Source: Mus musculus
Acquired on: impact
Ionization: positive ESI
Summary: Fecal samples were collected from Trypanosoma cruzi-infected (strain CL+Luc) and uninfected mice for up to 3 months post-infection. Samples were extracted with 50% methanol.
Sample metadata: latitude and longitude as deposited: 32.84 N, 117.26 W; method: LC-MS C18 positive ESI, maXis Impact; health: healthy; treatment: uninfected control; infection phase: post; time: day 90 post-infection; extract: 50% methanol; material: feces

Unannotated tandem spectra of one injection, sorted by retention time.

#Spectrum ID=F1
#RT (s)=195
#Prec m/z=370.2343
84.0864, 122
86.1025, 239
95.0656, 70
110.0759, 948
120.0852, 165
129.0725, 76
129.1066, 157
130.0685, 87
130.0911, 128
132.0855, 100
136.0800, 332
144.0859, 103
146.0637, 104
147.1164, 105
156.0807, 443
159.0947, 212
171.1176, 86
187.1476, 248
310.1767, 74
324.2297, 396
325.2325, 71
370.2356, 1000

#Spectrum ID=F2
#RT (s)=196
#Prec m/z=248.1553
84.0864, 155
91.0590, 91
103.0588, 62
104.0667, 67
107.0535, 161
112.1170, 262
113.0755, 124
119.0539, 84
120.0614, 91
129.1434, 52
131.0538, 117
155.1219, 578
156.1251, 59
163.0429, 47
179.0880, 65
182.0761, 95
197.1006, 61
207.0835, 63
210.0707, 176
225.0943, 1000
226.0974, 144
229.2053, 48

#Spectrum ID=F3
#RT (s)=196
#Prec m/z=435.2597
70.0708, 434
84.0870, 353
86.1017, 1000
88.0446, 264
110.0752, 208
120.0851, 376
129.1069, 533
130.0907, 240
136.0798, 214
147.1189, 269
185.1685, 847
199.1105, 764
204.1373, 687
215.1428, 300
227.1061, 954
301.1521, 298
311.2038, 260
318.1805, 458
329.1831, 339
329.6863, 185
340.1874, 245
431.2608, 247

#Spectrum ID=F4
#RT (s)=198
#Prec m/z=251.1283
84.0863, 305
91.0598, 205
104.0657, 196
107.0535, 347
112.1160, 348
120.0618, 217
131.0532, 188
132.0581, 161
155.1221, 971
156.1242, 267
169.0221, 160
179.0868, 173
182.0738, 174
187.0104, 200
205.0220, 407
209.0425, 227
210.0712, 223
211.0754, 205
223.0301, 832
225.0938, 1000
226.0974, 876
241.0407, 513

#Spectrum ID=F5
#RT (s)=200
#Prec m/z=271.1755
84.0865, 258
103.0583, 55
107.0537, 1000
108.0545, 74
110.0748, 74
112.1165, 478
113.0758, 167
121.0690, 120
129.1424, 105
133.0679, 59
134.0760, 76
135.0483, 149
135.0815, 55
148.0569, 79
150.0719, 520
151.0769, 89
155.1221, 559
163.0790, 250
165.0943, 188
191.0727, 488
192.0737, 58
206.1213, 107

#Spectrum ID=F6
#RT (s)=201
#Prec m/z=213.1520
79.0597, 126
81.0760, 40
83.0548, 54
91.0593, 100
93.0750, 325
95.0530, 35
105.0487, 52
105.0759, 34
107.0898, 240
121.0696, 32
133.1057, 137
135.1212, 1000
136.1240, 65
149.1358, 61

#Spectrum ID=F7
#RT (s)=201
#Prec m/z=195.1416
77.0440, 33
79.0594, 197
81.0753, 80
83.0556, 74
91.0587, 111
93.0753, 318
95.0560, 49
105.0506, 153
105.0754, 118
107.0531, 60
107.0896, 173
117.0740, 31
129.0553, 47
131.0900, 48
133.1053, 78
135.0480, 73
135.1209, 1000
136.1259, 83
146.0661, 56
147.0678, 106
159.1218, 32
174.9867, 33

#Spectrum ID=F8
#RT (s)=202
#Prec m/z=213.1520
79.0604, 159
81.0751, 62
83.0555, 53
91.0602, 89
93.0748, 346
95.0548, 75
97.0691, 46
105.0495, 89
105.0743, 74
107.0905, 228
109.0702, 48
133.1046, 200
135.0880, 32
135.1212, 1000
136.1247, 57
149.1365, 40
151.1168, 51
159.1217, 40
177.1283, 39

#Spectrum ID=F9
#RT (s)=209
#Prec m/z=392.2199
86.1018, 277
98.1014, 570
99.1035, 62
110.0751, 140
120.0859, 255
129.1087, 61
130.0924, 64
136.0775, 82
142.1269, 71
155.1219, 173
166.0906, 81
171.1526, 255
181.1374, 109
199.1474, 576
200.1505, 82
235.0025, 209
236.0056, 87
236.9999, 327
238.0034, 82
319.1747, 1000
320.1750, 129
390.0070, 122

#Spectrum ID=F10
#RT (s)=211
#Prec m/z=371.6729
70.0719, 246
84.0499, 97
86.1021, 338
110.0762, 1000
111.0590, 144
116.0760, 101
120.0854, 404
132.1050, 101
139.0562, 111
142.0381, 141
153.0706, 410
154.0663, 114
170.0962, 143
181.0650, 128
181.0995, 87
197.1327, 92
217.1363, 857
218.1397, 142
223.1585, 90
233.1684, 96
243.1378, 91
245.1320, 325

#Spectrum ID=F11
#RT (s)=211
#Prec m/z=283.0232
86.0113, 64
92.0550, 102
108.0490, 141
110.0748, 45
132.0155, 102
152.0205, 1000
153.0232, 69
156.0155, 118

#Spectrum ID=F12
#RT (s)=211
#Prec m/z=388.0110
84.0866, 47
86.1008, 80
98.1028, 40
110.0752, 76
120.0844, 127
126.0257, 111
129.1048, 65
130.0891, 36
136.0808, 57
143.1229, 34
147.1166, 35
157.1375, 41
177.0161, 53
199.1520, 31
212.0089, 43
235.0025, 1000
236.0049, 219
237.0012, 47
319.1728, 233
320.1807, 35
385.2203, 71
388.0095, 241

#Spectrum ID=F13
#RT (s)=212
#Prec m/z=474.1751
86.1022, 27
110.0758, 19
120.0857, 26
136.0793, 15
137.0650, 31
187.1463, 23
205.1369, 15
206.1210, 180
207.1253, 17
215.1424, 15
220.1349, 15
236.1310, 86
237.1323, 16
250.1473, 21
277.1915, 20
306.2214, 16
307.2047, 20
455.2565, 61
471.1624, 15
472.1536, 37
472.2821, 130
474.1758, 1000

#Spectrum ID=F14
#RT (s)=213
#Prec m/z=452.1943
86.1024, 111
110.0752, 41
120.0854, 126
124.0797, 41
126.0956, 212
128.1107, 50
144.1067, 62
147.1163, 41
159.1153, 41
180.1059, 112
188.0396, 65
215.1293, 44
239.1786, 1000
240.1814, 122
260.0612, 81
267.1755, 88
273.1707, 122
299.1865, 287
409.1971, 42
412.1120, 52
427.2023, 80
452.1940, 502

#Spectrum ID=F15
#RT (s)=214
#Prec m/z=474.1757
86.1016, 91
107.0557, 49
120.0853, 89
130.0903, 39
136.0812, 41
137.0646, 100
173.1348, 40
187.1480, 38
206.1211, 385
207.1226, 46
229.1575, 35
236.1306, 172
243.1366, 55
250.1459, 69
275.0831, 54
277.1939, 42
307.2061, 45
455.2567, 177
456.2611, 39
472.1511, 43
472.2826, 300
474.1758, 1000

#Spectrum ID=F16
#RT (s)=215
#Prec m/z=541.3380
86.1014, 123
100.0802, 368
110.0766, 76
120.0856, 75
136.0802, 104
147.0480, 103
171.1531, 298
172.1552, 65
187.1106, 62
187.1490, 71
206.1217, 344
207.1230, 65
215.1401, 60
229.1572, 65
236.1156, 80
277.1938, 198
375.2752, 66
393.2900, 127
425.2480, 90
539.2711, 146
539.3176, 102
541.3394, 1000

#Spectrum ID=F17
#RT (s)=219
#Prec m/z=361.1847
110.0757, 47
120.0844, 61
289.1642, 1000
290.1676, 129
303.1826, 30
361.1851, 753

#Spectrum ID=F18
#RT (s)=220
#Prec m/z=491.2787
70.0347, 34
86.1016, 112
88.0805, 30
98.1014, 92
99.0604, 40
110.0755, 50
116.0751, 185
117.0747, 36
120.0850, 238
121.0878, 30
136.0795, 65
145.0648, 1000
146.0664, 74
147.1175, 35
155.1202, 33
171.1532, 92
199.1476, 548
200.1505, 52
227.1414, 178
233.1670, 35
263.1420, 129
491.2799, 42

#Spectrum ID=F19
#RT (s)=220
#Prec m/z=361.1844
86.1021, 69
110.0771, 35
120.0856, 86
133.1051, 43
147.1199, 39
231.1218, 30
289.1645, 1000
290.1685, 108
341.1718, 35
361.1850, 623

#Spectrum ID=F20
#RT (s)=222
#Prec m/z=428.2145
70.0713, 258
84.0494, 282
84.0860, 206
86.1015, 750
101.0758, 228
110.0753, 946
116.0755, 142
120.0852, 626
159.0682, 284
159.1182, 170
171.0248, 161
173.1306, 146
216.1257, 1000
217.1367, 927
218.1397, 141
232.0782, 333
245.1312, 692
246.1324, 139
255.1138, 147
273.1255, 599
274.1261, 178
426.2470, 241

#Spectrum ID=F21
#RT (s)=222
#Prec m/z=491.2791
70.0711, 61
84.0884, 53
86.1021, 200
98.1018, 82
110.0747, 74
116.0755, 240
120.0848, 459
129.1070, 50
130.0887, 72
136.0800, 140
145.0648, 1000
146.0666, 107
147.1183, 88
159.0961, 54
171.1525, 172
199.1145, 49
199.1472, 570
200.1481, 129
227.1407, 241
263.1408, 145
342.1315, 56
491.2747, 89

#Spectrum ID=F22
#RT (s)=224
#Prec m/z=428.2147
70.0714, 140
84.0871, 201
86.1016, 307
110.0751, 536
120.0851, 516
129.1059, 165
130.0699, 158
130.0912, 179
136.0821, 162
159.0705, 160
159.0958, 169
173.1334, 258
216.1263, 409
217.1372, 180
245.1322, 198
255.1155, 195
273.1236, 1000
274.1276, 140
298.2198, 176
425.2146, 177
425.2488, 128
426.2475, 350

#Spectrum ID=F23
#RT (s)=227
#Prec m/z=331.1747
259.1546, 1000
260.1581, 68
331.1748, 961

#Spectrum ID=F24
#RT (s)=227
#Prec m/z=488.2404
84.0855, 37
86.1021, 106
108.0498, 95
110.0767, 39
120.0851, 130
122.0647, 106
126.0594, 117
130.0905, 44
138.0591, 219
145.0651, 301
148.0443, 54
166.0538, 1000
166.0875, 51
167.0558, 96
170.1211, 72
199.1471, 53
199.1861, 34
243.0894, 172
295.1669, 135
296.1688, 60
485.3047, 38
488.2431, 209

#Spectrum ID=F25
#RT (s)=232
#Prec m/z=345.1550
86.1007, 106
107.0544, 44
107.0905, 56
110.0767, 54
117.0749, 61
119.0883, 54
120.0858, 79
130.0732, 42
146.1186, 82
147.1206, 92
159.0927, 40
160.1248, 53
166.0919, 48
173.1352, 70
183.0611, 41
273.1344, 1000
274.1395, 92
287.1490, 147
299.1057, 75
309.0908, 69
327.1047, 59
345.1545, 987

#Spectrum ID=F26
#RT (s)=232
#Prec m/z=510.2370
86.1011, 161
110.0758, 99
120.0858, 230
129.1051, 62
136.0801, 94
143.0835, 72
157.1380, 81
157.9925, 77
173.1330, 65
180.1071, 141
184.0764, 173
188.0395, 110
215.1290, 149
260.0612, 210
273.1683, 224
318.0986, 96
331.2126, 217
357.2279, 480
358.2307, 122
376.1413, 147
434.1852, 169
510.2359, 1000

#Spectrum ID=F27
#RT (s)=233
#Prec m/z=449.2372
86.1012, 80
110.0749, 47
120.0861, 69
130.0714, 37
136.0792, 50
144.1054, 40
147.1190, 35
156.0815, 35
157.1378, 36
159.0951, 63
164.0775, 33
170.0658, 31
180.1046, 82
227.1834, 31
308.1158, 54
325.1418, 32
377.2171, 1000
378.2197, 175
449.2368, 908

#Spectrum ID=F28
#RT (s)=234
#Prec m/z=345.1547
86.1033, 66
91.0596, 83
105.0751, 66
107.0893, 60
116.0764, 54
120.0856, 65
123.0841, 59
130.0710, 79
131.0912, 67
133.1060, 111
147.1205, 81
159.1211, 88
160.1278, 54
166.0897, 82
273.1339, 1000
273.1775, 58
274.1374, 89
287.1499, 87
299.1054, 82
309.0867, 112
327.1006, 116
345.1543, 887

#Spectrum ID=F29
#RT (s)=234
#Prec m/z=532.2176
86.1022, 132
110.0756, 103
116.0752, 79
120.0856, 124
130.0904, 65
132.0693, 84
156.0805, 62
199.1844, 59
225.1632, 65
227.1779, 48
243.1733, 40
245.1517, 135
253.1584, 39
257.1444, 51
263.1431, 133
273.1470, 58
285.1376, 38
450.3015, 57
486.2729, 31
529.2687, 27
530.1987, 40
532.2181, 1000

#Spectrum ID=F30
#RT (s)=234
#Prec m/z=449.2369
84.0860, 93
86.1016, 188
105.0752, 87
110.0764, 120
120.0858, 233
124.0444, 79
130.0711, 68
136.0799, 96
145.1071, 76
164.0738, 68
180.1051, 248
206.1237, 123
215.1430, 73
290.1054, 87
308.1140, 202
325.1459, 96
347.1512, 69
377.2178, 1000
378.2228, 195
409.1951, 69
447.2397, 76
449.2374, 983

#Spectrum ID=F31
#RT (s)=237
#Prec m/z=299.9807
177.0150, 474
178.0149, 38
189.9671, 249
193.9763, 328
196.0084, 32
203.0279, 62
207.9771, 474
208.9818, 43
225.9877, 757
226.9900, 68
227.9833, 43
235.0021, 1000
236.0063, 161
236.9969, 62
243.9981, 757
245.0001, 56
245.9958, 42
262.0066, 41
281.0072, 280
282.0089, 41
283.9753, 50
292.9748, 40

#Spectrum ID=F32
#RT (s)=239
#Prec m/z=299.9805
177.0147, 458
178.0190, 51
189.9661, 237
193.9762, 323
194.9787, 56
196.0085, 59
203.0299, 56
207.9769, 429
208.9802, 38
225.9869, 694
226.9900, 52
227.9844, 36
235.0021, 1000
236.0056, 184
237.0003, 77
243.9975, 832
245.0015, 46
262.0090, 56
281.0065, 273
283.0016, 34
283.9748, 42
292.9778, 42

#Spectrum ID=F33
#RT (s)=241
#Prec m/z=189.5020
111.0061, 227
125.0103, 245
154.9936, 202
163.9967, 501
164.0206, 550
173.0009, 1000
177.0130, 850
186.9962, 230

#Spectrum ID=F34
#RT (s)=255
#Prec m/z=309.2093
81.0741, 77
91.0586, 98
92.0545, 264
93.0749, 55
105.0752, 73
107.0892, 84
108.0492, 323
109.0701, 58
119.0893, 61
121.0690, 68
121.1065, 53
133.1036, 89
135.1219, 61
154.0626, 91
155.0713, 73
156.0155, 250
156.0809, 1000
161.1358, 62
173.0607, 60
218.0286, 92
245.1083, 136
295.1116, 120

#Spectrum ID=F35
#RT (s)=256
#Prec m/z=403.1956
157.1051, 31
273.1694, 132
331.1744, 1000
332.1767, 163
333.1803, 44
345.1881, 99
346.1927, 34
403.1956, 958

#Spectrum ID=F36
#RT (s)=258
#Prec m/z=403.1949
86.1005, 43
120.0849, 33
133.1036, 34
159.1224, 30
273.1706, 96
331.1747, 985
332.1774, 136
333.1768, 45
345.1912, 135
403.1956, 1000

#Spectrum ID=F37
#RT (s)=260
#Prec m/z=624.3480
343.1680, 117
344.1747, 97
348.2100, 45
357.1458, 48
373.1772, 660
374.1805, 192
394.2153, 46
406.2125, 43
421.2370, 66
464.2199, 344
465.2260, 342
466.2353, 1000
467.2419, 571
468.2490, 317
469.2538, 64
496.2470, 122
497.2502, 112
589.3027, 155
590.3068, 74
591.3193, 313
592.3201, 102
622.0302, 211

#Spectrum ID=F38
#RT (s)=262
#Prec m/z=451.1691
84.0858, 96
110.0766, 235
120.0856, 65
142.0316, 77
156.0815, 190
288.2010, 94
324.1488, 99
351.1876, 68
369.0662, 819
370.0703, 195
371.2715, 60
376.2013, 103
377.2066, 64
387.0769, 1000
388.0815, 155
389.2827, 92
435.2857, 160
436.2822, 54
437.3036, 68
448.2244, 136
449.2174, 60
449.2816, 55

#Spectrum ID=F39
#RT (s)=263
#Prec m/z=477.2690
351.1860, 52
369.1958, 30
399.1258, 45
405.2480, 730
406.2512, 186
407.2545, 29
477.2691, 1000

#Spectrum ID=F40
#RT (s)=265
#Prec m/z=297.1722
83.0903, 162
96.0870, 141
110.0648, 375
120.0846, 139
123.1224, 116
124.0801, 513
125.0878, 327
126.0931, 224
136.0790, 328
163.1129, 113
164.0730, 477
211.1269, 625
212.1296, 170
225.1424, 215
226.1508, 122
236.1479, 117
269.1289, 132
270.1354, 199
271.1445, 250
283.1416, 123
285.1619, 1000
286.1662, 111

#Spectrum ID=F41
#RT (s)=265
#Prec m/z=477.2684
110.0756, 49
145.1062, 34
156.0803, 53
229.0796, 54
247.0902, 44
271.1241, 36
287.1235, 35
301.1549, 45
329.1544, 48
333.1752, 39
351.1880, 194
352.1855, 57
369.2004, 174
405.2480, 777
406.2514, 179
433.1537, 52
434.1661, 41
451.1662, 42
462.2727, 36
475.2229, 46
475.2694, 40
477.2689, 1000

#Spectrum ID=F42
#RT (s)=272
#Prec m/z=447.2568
110.0761, 81
124.0807, 93
134.0316, 55
136.0676, 36
140.1115, 84
145.1051, 35
147.1212, 38
156.0807, 50
159.1184, 34
253.1949, 72
271.2085, 32
351.1864, 48
369.1976, 42
375.2369, 1000
376.2409, 242
395.2975, 52
445.2534, 35
447.2584, 836

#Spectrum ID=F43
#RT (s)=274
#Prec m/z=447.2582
110.0755, 37
124.0792, 54
136.0658, 31
140.1107, 40
253.1956, 34
375.2371, 1000
376.2405, 214
447.2584, 900

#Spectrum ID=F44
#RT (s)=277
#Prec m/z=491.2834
233.1676, 32
333.1763, 31
351.1855, 59
369.1971, 64
419.2625, 941
420.2656, 194
421.2717, 34
489.3173, 47
491.2840, 1000

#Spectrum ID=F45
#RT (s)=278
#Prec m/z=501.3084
86.1018, 145
98.1012, 313
110.0763, 136
116.0746, 209
134.1001, 139
147.1139, 120
156.0799, 148
157.1055, 111
159.1191, 173
217.1719, 454
218.1785, 113
227.1429, 115
229.1568, 125
245.1681, 1000
246.1683, 243
273.1618, 523
274.1669, 123
337.2538, 163
462.2682, 172
498.3221, 241
499.3001, 187
501.3139, 119

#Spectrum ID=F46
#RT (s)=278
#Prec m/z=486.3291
103.0795, 39
110.0742, 52
120.0841, 31
131.0742, 135
152.0732, 41
156.0790, 50
180.1052, 56
271.1468, 70
299.1404, 50
331.1670, 271
332.1693, 76
333.1711, 34
351.1852, 46
358.1546, 52
359.1620, 1000
360.1640, 247
361.1689, 45
369.1987, 63
419.2629, 367
483.3279, 36
484.2497, 31
484.2841, 38

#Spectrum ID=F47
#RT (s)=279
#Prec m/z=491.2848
180.1056, 42
351.1838, 48
367.1314, 74
368.1374, 37
369.1482, 30
369.1962, 56
419.2635, 804
420.2668, 173
421.2714, 26
489.3212, 24
491.2848, 1000

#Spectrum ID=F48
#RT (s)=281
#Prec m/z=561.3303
116.0745, 58
132.0859, 39
180.1058, 40
192.1063, 1000
193.1087, 121
229.1596, 106
305.1887, 332
306.1929, 78
333.1826, 177
334.1869, 38
427.2180, 84
445.2290, 194
516.1975, 83
525.1846, 49
543.1981, 117
547.2531, 35
558.2949, 41
559.2844, 78
559.3281, 58
561.3372, 169

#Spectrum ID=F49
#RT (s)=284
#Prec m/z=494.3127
161.0631, 127
165.0573, 151
174.0961, 158
182.0842, 115
186.1513, 157
203.0719, 126
245.1566, 422
258.1880, 321
287.1662, 579
288.1701, 135
304.1927, 223
312.1983, 1000
313.1860, 427
314.1898, 133
330.2108, 526
331.2094, 156
376.2128, 247
395.2604, 139
412.2881, 149
419.2621, 294
491.2829, 302
492.2882, 151

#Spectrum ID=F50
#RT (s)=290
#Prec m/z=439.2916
85.0338, 206
103.0807, 263
105.0747, 61
117.0965, 57
123.0490, 384
131.0748, 1000
137.0635, 76
144.1060, 50
151.0798, 52
159.1187, 48
163.0794, 59
231.1158, 61
249.1878, 114
250.1506, 47
277.1829, 264
278.1878, 65
295.1915, 47
379.2094, 65
401.2332, 63
437.2567, 56
437.2870, 57
439.2896, 186

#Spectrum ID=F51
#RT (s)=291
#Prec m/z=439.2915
85.0340, 52
103.0804, 284
104.0838, 42
107.0908, 72
110.0749, 50
123.0478, 84
131.0744, 1000
132.0800, 76
137.0643, 316
174.0977, 43
199.1157, 45
203.1155, 45
250.1495, 50
277.1827, 84
295.0993, 39
308.0720, 126
335.2080, 39
351.0894, 101
351.1827, 41
382.3223, 42
422.1660, 41
437.2543, 88

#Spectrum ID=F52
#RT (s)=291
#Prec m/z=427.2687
79.0597, 22
93.0731, 27
109.1056, 23
110.0771, 23
111.0619, 24
119.0906, 24
121.1061, 26
133.1050, 28
135.1193, 29
137.0637, 24
147.0506, 42
157.1037, 26
159.1214, 22
171.1223, 24
333.2445, 38
351.1866, 27
353.2461, 25
371.2081, 23
409.2676, 23
425.1844, 25
425.2569, 56
427.2685, 1000

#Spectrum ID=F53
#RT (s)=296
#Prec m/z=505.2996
355.2667, 23
433.2794, 607
434.2833, 162
435.2841, 29
503.2964, 30
503.3331, 19
505.2998, 1000

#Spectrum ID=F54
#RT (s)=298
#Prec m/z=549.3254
137.0645, 13
381.3171, 30
399.3258, 21
417.3371, 12
429.3069, 12
430.3044, 19
455.3133, 29
477.3057, 385
478.3085, 113
479.3109, 21
529.3549, 18
546.3237, 27
547.3591, 161
549.3256, 1000

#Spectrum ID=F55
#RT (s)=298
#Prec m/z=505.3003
109.1067, 12
116.0749, 12
119.0883, 13
121.1061, 18
149.0981, 13
159.1209, 24
171.1199, 13
184.0650, 14
211.1499, 12
355.2632, 29
375.2318, 12
389.2161, 16
433.2788, 259
434.2859, 66
435.2882, 17
447.2933, 64
448.2954, 14
485.2926, 12
502.2435, 16
502.3177, 12
503.3081, 69
505.2983, 1000

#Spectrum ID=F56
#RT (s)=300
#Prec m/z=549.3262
159.1223, 14
161.1357, 19
184.0769, 27
355.2696, 23
356.2672, 15
399.3287, 15
409.1856, 34
427.1919, 44
428.1974, 25
445.2061, 47
463.2149, 88
464.2233, 22
465.2157, 17
477.3043, 260
478.3086, 82
491.3188, 19
529.3483, 24
530.3593, 14
546.3084, 33
546.3507, 38
547.3571, 319
549.3261, 1000

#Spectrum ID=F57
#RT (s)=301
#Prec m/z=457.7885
95.0891, 32
105.0750, 35
107.0898, 47
131.0748, 73
133.1049, 52
135.1210, 39
147.1205, 55
149.1004, 133
159.1201, 55
161.1366, 48
199.1522, 44
337.2519, 48
351.1873, 38
355.2653, 116
387.2370, 57
389.2517, 1000
390.2543, 99
429.2347, 39
431.2667, 67
445.2069, 55
447.2457, 50
455.2264, 38

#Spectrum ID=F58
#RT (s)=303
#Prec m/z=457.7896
107.0911, 44
109.1043, 72
121.1058, 53
131.0752, 62
133.1051, 75
145.1058, 33
149.1013, 162
151.1172, 37
157.1058, 32
159.1216, 78
333.1765, 57
351.1877, 72
355.2635, 55
389.2530, 1000
390.2556, 87
409.1747, 36
429.2327, 54
431.2710, 45
445.1993, 33
447.2415, 133
455.2439, 32
455.3187, 33

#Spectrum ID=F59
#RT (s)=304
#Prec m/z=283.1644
93.0745, 102
95.0907, 127
105.0747, 136
119.0902, 130
133.1050, 115
143.0574, 103
145.1055, 163
147.1193, 100
157.1059, 110
159.1217, 194
161.1353, 99
178.1008, 102
187.1105, 124
196.0967, 115
196.1155, 102
197.1131, 237
200.1178, 262
206.1170, 451
215.1228, 718
224.1276, 1000
233.1345, 241
235.0025, 170

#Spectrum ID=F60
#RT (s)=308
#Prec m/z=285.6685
95.0901, 97
105.0756, 129
107.0908, 123
119.0901, 97
131.0896, 106
145.1051, 120
157.1055, 86
159.1214, 128
187.1081, 85
193.0446, 103
197.1116, 148
200.1176, 218
203.0622, 95
206.1182, 357
209.1248, 91
215.1235, 667
224.1285, 1000
233.1329, 258
251.0999, 84
253.1145, 90
269.1093, 130
271.1235, 109
